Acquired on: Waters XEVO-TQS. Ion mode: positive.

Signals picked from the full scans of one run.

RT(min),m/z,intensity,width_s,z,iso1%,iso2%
3.14,56.257,1.3e7,10,-,-,-
3.14,72.012,1.2e7,35,-,-,-
3.14,70.155,1.2e7,8,-,-,-
3.14,73.934,1.2e7,37,-,-,-
3.14,73.998,1.2e7,33,-,-,-
3.14,112.232,1.2e7,14,-,-,-
3.14,59.267,1.1e7,8,-,-,-
3.14,97.438,1.1e7,10,-,-,-
3.14,128.947,1.1e7,35,-,-,-
3.14,100.064,1.1e7,214,-,-,-
3.14,127.666,1.1e7,98,-,-,-
3.14,100.256,1.1e7,82,-,-,-
3.14,72.076,1.1e7,10,-,-,-
3.14,114.986,1.0e7,73,-,-,-
3.14,120.749,1.0e7,35,-,-,-
3.14,176.721,1.0e7,77,-,-,-
3.14,132.661,9.9e6,59,-,-,-
3.14,171.341,9.8e6,31,-,-,-
3.14,144.060,9.2e6,24,-,-,-
3.18,56.129,1.8e7,10,-,-,-
3.18,56.001,1.6e7,10,-,-,-
3.18,55.681,1.5e7,10,-,-,-
3.18,56.321,1.3e7,10,-,-,-
3.18,85.205,1.3e7,59,-,-,-
3.18,119.404,1.2e7,10,-,-,-
3.18,127.153,1.2e7,63,-,-,-
3.18,142.203,1.1e7,57,-,-,-
3.18,85.333,1.1e7,16,-,-,-
3.18,74.190,1.1e7,12,-,-,-
3.18,72.204,1.1e7,12,-,-,-
3.18,140.346,1.1e7,31,-,-,-
3.18,59.075,1.1e7,8,-,-,-
3.18,59.011,1.0e7,8,-,-,-
3.18,111.911,1.0e7,55,-,-,-
3.18,147.326,9.9e6,49,-,-,-
3.18,177.489,9.7e6,14,-,-,-
3.18,141.819,9.7e6,33,-,-,-
3.18,71.948,9.6e6,20,-,-,-
3.18,170.829,9.3e6,43,-,-,-
3.18,146.046,9.3e6,16,-,-,-
3.18,116.074,9.0e6,29,-,-,-
3.18,109.222,8.9e6,20,-,-,-
3.18,117.867,8.8e6,53,-,-,-
3.18,141.883,8.7e6,29,-,-,-
3.18,143.932,8.2e6,20,-,-,-
3.21,55.937,1.9e7,39,-,-,-
3.21,55.873,1.7e7,10,-,-,-
3.21,125.873,1.3e7,106,-,-,-
3.21,59.395,1.3e7,10,-,-,-
3.21,84.949,1.3e7,153,-,-,-
3.21,133.365,1.2e7,12,-,-,-
3.21,279.626,1.2e7,77,-,-,-
3.21,142.011,1.2e7,59,-,-,-
3.21,117.995,1.1e7,10,-,-,-
3.21,138.873,1.1e7,57,-,-,-
3.21,126.385,1.1e7,57,-,-,-
3.21,58.883,1.1e7,10,-,-,-
3.21,99.871,1.1e7,37,-,-,-
3.21,59.331,1.0e7,10,-,-,-
3.21,85.269,1.0e7,22,-,-,-
3.21,174.095,9.9e6,20,-,-,-
3.21,74.318,9.9e6,10,-,-,-
3.21,197.213,9.7e6,37,-,-,-
3.21,159.174,9.6e6,20,-,-,-
3.21,158.854,9.6e6,24,-,-,-
3.21,115.946,9.4e6,31,-,-,-
3.21,192.090,9.2e6,10,-,-,-
3.21,159.238,9.2e6,16,-,-,-
3.21,114.281,8.9e6,31,-,-,-
3.25,112.040,1.2e7,57,-,-,-
3.25,131.957,9.5e6,24,-,-,-
3.31,191.962,9.6e6,10,-,-,-
3.35,197.021,9.2e6,10,-,-,-
3.48,117.547,2.0e7,16,-,-,-
3.48,56.001,1.7e7,14,-,-,-
3.48,179.538,1.6e7,16,-,-,-
3.48,126.065,1.4e7,428,-,-,-
3.48,130.548,1.2e7,69,-,-,-
3.48,120.813,1.2e7,106,-,-,-
3.48,59.331,1.1e7,10,-,-,-
3.48,116.138,1.1e7,45,-,-,-
3.48,73.741,1.1e7,16,-,-,-
3.48,99.359,1.1e7,16,-,-,-
3.48,141.307,1.0e7,35,-,-,-
3.48,127.282,9.6e6,16,-,-,-
3.48,158.405,9.6e6,16,-,-,-
3.48,116.394,9.5e6,10,-,-,-
3.48,160.327,9.2e6,29,-,-,-
3.52,56.257,1.5e7,33,-,-,-
3.52,82.964,1.5e7,137,-,-,-
3.52,56.321,1.5e7,10,-,-,-
3.52,99.935,1.3e7,82,-,-,-
3.52,127.218,1.2e7,114,-,-,-
3.52,119.404,1.2e7,10,-,-,-
3.52,97.438,1.2e7,10,-,-,-
3.52,142.139,1.1e7,29,-,-,-
3.52,72.140,1.1e7,14,-,-,-
3.52,129.331,1.1e7,43,-,-,-
3.52,128.498,1.1e7,10,-,-,-
3.52,139.065,1.1e7,39,-,-,-
3.52,137.080,1.0e7,14,-,-,-
3.52,160.391,1.0e7,10,-,-,-
3.52,142.267,1.0e7,24,-,-,-
3.52,142.844,9.8e6,20,-,-,-
3.52,87.831,9.7e6,16,-,-,-
3.52,133.365,9.6e6,14,-,-,-
3.52,155.588,9.4e6,29,-,-,-
3.52,116.010,9.4e6,49,-,-,-
3.52,174.159,9.4e6,39,-,-,-
3.52,111.847,9.3e6,18,-,-,-
3.52,128.819,9.2e6,22,-,-,-
3.52,173.839,9.2e6,18,-,-,-
3.52,101.921,8.8e6,24,-,-,-
3.52,162.504,8.8e6,10,-,-,-
3.52,159.750,8.5e6,39,-,-,-
3.55,59.523,2.0e7,20,-,-,-
3.55,56.193,1.9e7,33,-,-,-
3.55,60.484,1.8e7,16,-,-,-
3.55,55.745,1.8e7,12,-,-,-
3.55,61.381,1.7e7,10,-,-,-
3.55,56.065,1.7e7,10,-,-,-
3.55,55.873,1.6e7,12,-,-,-
3.55,55.616,1.2e7,10,-,-,-
3.55,74.254,9.8e6,24,-,-,-
3.55,101.857,9.8e6,18,-,-,-
3.55,114.153,9.7e6,41,-,-,-
3.55,118.316,9.6e6,20,-,-,-
3.55,141.755,9.5e6,20,-,-,-
3.55,82.772,9.2e6,43,-,-,-
3.55,139.321,9.0e6,29,-,-,-
3.59,60.420,2.0e7,10,-,-,-
3.59,138.489,1.9e7,18,-,-,-
3.59,56.129,1.7e7,14,-,-,-
3.59,55.681,1.5e7,10,-,-,-
3.59,87.511,1.4e7,10,-,-,-
3.59,73.998,1.4e7,35,-,-,-
3.59,111.527,1.4e7,10,-,-,-
3.59,73.869,1.4e7,20,-,-,-
3.59,73.934,1.3e7,12,-,-,-
3.59,130.420,1.3e7,37,-,-,-
3.59,147.006,1.3e7,308,-,-,-
3.59,116.458,1.3e7,10,-,-,-
3.59,131.444,1.2e7,14,-,-,-
3.59,146.750,1.2e7,53,-,-,-
3.59,127.089,1.2e7,27,-,-,-
3.59,177.425,1.1e7,82,-,-,-
3.59,145.533,1.1e7,14,-,-,-
3.59,174.095,1.1e7,65,-,-,-
3.59,173.903,1.1e7,16,-,-,-
3.59,127.025,1.1e7,67,-,-,-
3.59,86.486,1.1e7,39,-,-,-
3.59,141.243,1.1e7,69,-,-,-
3.59,130.484,1.1e7,12,-,-,-
3.59,117.739,1.0e7,27,-,-,-
3.59,118.060,1.0e7,112,-,-,-
3.59,88.215,1.0e7,41,-,-,-
3.59,160.455,1.0e7,16,-,-,-
3.59,140.922,1.0e7,82,-,-,-
3.59,118.188,9.7e6,51,-,-,-
3.59,145.853,9.7e6,33,-,-,-
3.59,160.262,9.7e6,51,-,-,-
3.59,143.100,9.5e6,14,-,-,-
3.59,100.320,9.1e6,14,-,-,-
3.59,143.740,8.5e6,18,-,-,-
3.59,143.356,8.4e6,22,-,-,-
3.62,121.005,1.2e7,98,-,-,-
3.62,173.967,1.2e7,35,-,-,-
3.62,219.241,1.1e7,63,-,-,-
3.62,143.036,9.5e6,49,-,-,-
3.69,278.538,9.5e6,8,-,-,-
3.69,191.705,6.5e6,8,-,-,-
3.72,98.655,9.6e6,20,-,-,-
3.72,218.921,8.1e6,8,-,-,-
3.72,192.026,7.1e6,8,-,-,-
3.86,97.374,2.0e7,14,-,-,-
3.86,56.001,1.8e7,14,-,-,-
3.86,56.129,1.8e7,16,-,-,-
3.86,55.681,1.4e7,10,-,-,-
3.86,55.616,1.3e7,10,-,-,-
3.86,161.607,1.2e7,57,-,-,-
3.86,160.006,1.2e7,55,-,-,-
3.86,87.959,1.1e7,14,-,-,-
3.86,88.087,1.1e7,67,-,-,-
3.86,73.805,1.1e7,39,-,-,-
3.86,130.548,1.1e7,65,-,-,-
3.86,142.908,1.1e7,92,-,-,-
3.86,95.132,9.5e6,18,-,-,-
3.86,116.202,9.3e6,14,-,-,-
3.86,82.708,9.0e6,20,-,-,-
3.86,191.898,8.8e6,37,-,-,-
3.89,87.511,1.5e7,10,-,-,-
3.89,120.557,1.3e7,10,-,-,-
3.89,145.533,1.2e7,10,-,-,-
3.89,156.420,1.2e7,24,-,-,-
3.89,160.455,1.2e7,10,-,-,-
3.89,143.292,1.1e7,61,-,-,-
3.89,100.128,1.1e7,86,-,-,-
3.89,58.947,1.1e7,10,-,-,-
3.89,88.023,1.1e7,29,-,-,-
3.89,139.001,1.1e7,96,-,-,-
